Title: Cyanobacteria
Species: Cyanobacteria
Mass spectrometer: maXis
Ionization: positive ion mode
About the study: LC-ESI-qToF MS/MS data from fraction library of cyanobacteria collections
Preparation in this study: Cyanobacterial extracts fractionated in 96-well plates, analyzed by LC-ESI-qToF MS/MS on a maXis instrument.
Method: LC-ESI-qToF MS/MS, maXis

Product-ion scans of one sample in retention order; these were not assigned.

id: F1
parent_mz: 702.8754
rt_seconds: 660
peakList:
  - [145.1011, 10.0]
  - [158.9634, 37.0]
  - [218.1525, 10.7]
  - [226.9500, 77.8]
  - [294.9325, 17.0]
  - [298.9746, 12.4]
  - [315.1864, 9.8]
  - [337.7396, 9.8]
  - [362.9202, 27.9]
  - [404.1400, 10.2]
  - [410.6876, 13.1]
  - [423.7072, 11.3]
  - [430.9126, 100.0]
  - [441.1917, 11.8]
  - [457.8408, 10.2]
  - [494.5587, 12.9]
  - [498.9025, 9.8]
  - [500.8439, 9.8]
  - [508.7537, 10.7]
  - [523.2194, 10.5]
  - [566.7951, 9.8]
  - [566.8939, 19.6]
  - [634.8549, 12.4]
  - [656.3114, 9.8]
  - [699.4901, 14.6]
  - [700.4424, 10.7]
  - [700.7690, 10.5]
  - [700.9429, 9.8]

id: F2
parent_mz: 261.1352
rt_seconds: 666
peakList:
  - [122.0597, 6.4]
  - [136.9536, 4.8]
  - [167.0573, 4.8]
  - [178.9874, 5.7]
  - [259.1245, 5.0]
  - [259.1501, 4.8]
  - [259.2751, 11.5]
  - [261.1319, 100.0]

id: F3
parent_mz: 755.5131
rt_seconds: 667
peakList:
  - [226.9500, 23.0]
  - [233.0436, 10.7]
  - [271.9135, 8.1]
  - [337.2477, 9.1]
  - [371.1878, 10.7]
  - [433.9296, 8.7]
  - [482.3849, 9.7]
  - [488.8712, 8.5]
  - [522.3665, 8.5]
  - [576.8870, 9.9]
  - [586.2360, 8.5]
  - [618.8313, 7.9]
  - [623.0068, 8.5]
  - [683.4325, 8.1]
  - [691.3635, 8.3]
  - [695.3456, 8.7]
  - [696.3226, 9.5]
  - [697.3507, 8.9]
  - [710.3817, 42.8]
  - [710.4573, 9.1]
  - [711.1418, 8.5]
  - [711.3770, 100.0]
  - [711.4705, 8.3]
  - [711.9387, 15.4]
  - [712.3848, 44.8]
  - [713.3891, 23.2]
  - [714.3809, 9.1]
  - [755.5146, 48.5]

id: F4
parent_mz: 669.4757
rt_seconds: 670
peakList:
  - [147.1175, 22.2]
  - [158.9636, 34.7]
  - [159.9727, 22.7]
  - [173.1540, 20.4]
  - [192.1224, 21.3]
  - [201.0905, 25.8]
  - [226.9512, 72.9]
  - [227.9540, 23.1]
  - [235.1261, 22.2]
  - [255.1893, 24.4]
  - [283.2575, 20.4]
  - [304.1980, 21.3]
  - [352.9065, 20.9]
  - [362.9287, 100.0]
  - [430.9143, 52.4]
  - [468.9425, 20.0]
  - [483.2896, 20.4]
  - [498.8963, 43.6]
  - [554.4692, 29.8]
  - [564.4025, 20.4]
  - [566.8853, 37.3]
  - [594.3295, 24.0]
  - [612.3179, 20.4]
  - [634.9399, 27.1]
  - [640.9416, 21.8]
  - [666.9857, 23.6]
  - [667.4053, 49.8]
  - [667.5440, 34.2]

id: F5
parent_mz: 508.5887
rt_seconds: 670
peakList:
  - [173.0781, 68.8]
  - [174.8631, 84.4]
  - [185.8845, 64.1]
  - [243.9347, 86.0]
  - [250.1846, 56.2]
  - [256.2681, 68.8]
  - [256.3021, 57.8]
  - [268.2979, 95.4]
  - [274.9968, 67.2]
  - [286.3321, 61.0]
  - [292.0006, 76.6]
  - [302.9878, 75.0]
  - [340.2546, 68.8]
  - [345.1472, 71.9]
  - [371.1662, 57.8]
  - [373.2377, 59.4]
  - [408.7436, 75.0]
  - [411.7910, 61.0]
  - [437.2437, 59.4]
  - [439.2560, 76.6]
  - [453.7977, 100.0]
  - [466.5065, 65.6]
  - [469.3218, 65.6]
  - [470.3398, 70.3]
  - [470.7975, 57.8]
  - [487.8197, 68.8]
  - [505.3284, 70.3]
  - [506.5593, 96.9]

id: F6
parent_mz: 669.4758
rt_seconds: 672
peakList:
  - [128.9859, 12.1]
  - [159.0018, 25.6]
  - [173.1967, 20.7]
  - [227.0042, 100.0]
  - [229.0110, 17.3]
  - [241.0229, 12.1]
  - [249.2025, 12.7]
  - [274.2667, 14.7]
  - [311.3672, 27.9]
  - [361.2533, 12.1]
  - [363.0079, 28.5]
  - [405.0337, 12.4]
  - [431.0142, 33.7]
  - [487.4204, 12.4]
  - [500.0201, 13.8]
  - [530.9582, 14.7]
  - [531.9585, 13.0]
  - [532.5370, 11.5]
  - [536.8910, 11.5]
  - [567.0280, 13.5]
  - [605.5514, 12.4]
  - [631.6183, 12.1]
  - [636.5350, 12.7]
  - [654.3898, 13.5]
  - [665.8447, 13.3]
  - [667.1505, 13.3]
  - [667.5661, 27.9]
  - [667.6373, 12.7]

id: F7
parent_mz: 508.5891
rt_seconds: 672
peakList:
  - [200.1427, 74.5]
  - [221.1311, 74.5]
  - [224.1813, 65.5]
  - [227.0057, 78.2]
  - [306.9682, 54.5]
  - [343.9871, 70.9]
  - [367.3658, 76.4]
  - [368.2094, 72.7]
  - [371.2489, 58.2]
  - [381.0917, 81.9]
  - [397.0540, 72.7]
  - [438.3463, 80.0]
  - [439.4847, 65.5]
  - [440.2653, 65.5]
  - [441.3977, 100.0]
  - [442.4161, 65.5]
  - [464.4777, 80.0]
  - [469.4152, 72.7]
  - [469.4492, 78.2]
  - [504.4672, 67.3]
  - [505.9391, 85.5]
  - [506.3824, 80.0]
  - [506.5481, 70.9]
  - [506.6823, 63.7]

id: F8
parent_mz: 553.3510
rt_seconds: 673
peakList:
  - [194.9054, 2.6]
  - [227.0695, 2.9]
  - [252.2312, 2.9]
  - [266.0833, 2.8]
  - [295.3392, 2.7]
  - [333.3137, 2.5]
  - [363.0897, 2.5]
  - [365.1485, 2.9]
  - [385.3358, 5.0]
  - [416.6866, 3.7]
  - [441.4257, 13.8]
  - [441.5031, 3.2]
  - [442.4335, 4.9]
  - [494.8071, 2.8]
  - [495.8083, 2.5]
  - [497.5154, 100.0]
  - [498.5172, 40.6]
  - [498.5840, 4.2]
  - [499.5258, 11.5]
  - [508.1801, 3.6]
  - [520.3001, 3.1]
  - [520.8406, 2.8]
  - [538.5667, 5.2]
  - [550.8903, 9.4]
  - [550.9705, 2.7]
  - [551.6187, 11.0]
  - [551.6806, 3.4]
  - [551.8142, 3.7]

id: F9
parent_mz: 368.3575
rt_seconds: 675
peakList:
  - [101.0845, 61.7]
  - [117.9868, 48.0]
  - [161.1709, 52.1]
  - [163.0361, 50.7]
  - [184.9339, 48.0]
  - [185.9314, 54.8]
  - [235.1911, 56.2]
  - [252.9339, 100.0]
  - [299.2638, 72.6]
  - [301.2814, 48.0]
  - [303.2296, 48.0]
  - [320.9367, 41.1]
  - [326.2570, 54.8]
  - [340.9526, 52.1]
  - [344.3126, 60.3]
  - [365.3245, 84.9]
  - [366.2338, 60.3]
  - [366.4513, 68.5]

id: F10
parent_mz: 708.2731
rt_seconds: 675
peakList:
  - [159.0052, 42.4]
  - [227.0076, 100.0]
  - [350.2211, 27.2]
  - [426.4648, 27.2]
  - [473.5130, 31.7]
  - [483.3038, 26.6]
  - [494.6919, 74.0]
  - [495.6885, 43.7]
  - [542.3524, 29.7]
  - [545.2579, 26.6]
  - [552.4716, 27.2]
  - [552.5464, 29.7]
  - [558.3632, 28.5]
  - [562.9393, 29.1]
  - [573.9677, 28.5]
  - [576.4192, 29.7]
  - [581.3990, 36.7]
  - [586.1819, 29.7]
  - [600.4157, 31.7]
  - [607.5230, 34.2]
  - [627.4448, 70.9]
  - [636.3987, 29.1]
  - [661.3647, 44.9]
  - [663.7878, 27.2]
  - [670.1440, 38.6]
  - [671.4494, 43.7]
  - [704.9633, 43.1]
  - [706.6486, 31.7]

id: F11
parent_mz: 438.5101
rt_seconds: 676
peakList:
  - [143.9817, 43.0]
  - [149.0208, 41.9]
  - [158.9622, 40.8]
  - [186.8895, 47.3]
  - [221.1113, 52.7]
  - [226.9463, 34.4]
  - [242.2805, 45.1]
  - [301.1675, 38.7]
  - [324.1000, 58.0]
  - [331.3776, 37.6]
  - [360.3322, 41.9]
  - [371.1613, 100.0]
  - [372.1808, 34.4]
  - [372.9604, 41.9]
  - [373.1526, 45.1]
  - [390.1731, 61.3]
  - [392.8034, 37.6]
  - [401.3494, 38.7]
  - [404.7455, 37.6]
  - [406.2178, 53.7]
  - [406.7217, 50.5]
  - [429.3020, 44.1]
  - [434.2976, 47.3]
  - [436.1329, 25.8]
  - [436.2408, 43.0]
  - [436.6773, 37.6]

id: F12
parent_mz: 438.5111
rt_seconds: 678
peakList:
  - [214.2465, 42.1]
  - [233.9066, 39.2]
  - [242.2905, 41.2]
  - [243.9344, 36.3]
  - [263.9547, 41.2]
  - [270.3072, 36.3]
  - [287.1371, 42.1]
  - [301.1679, 38.2]
  - [303.1537, 42.1]
  - [304.1281, 34.3]
  - [306.9075, 36.3]
  - [321.8717, 48.0]
  - [371.1584, 100.0]
  - [371.3901, 37.2]
  - [386.1971, 48.0]
  - [401.9795, 49.0]
  - [423.7041, 39.2]
  - [425.1760, 48.0]
  - [436.2279, 37.2]
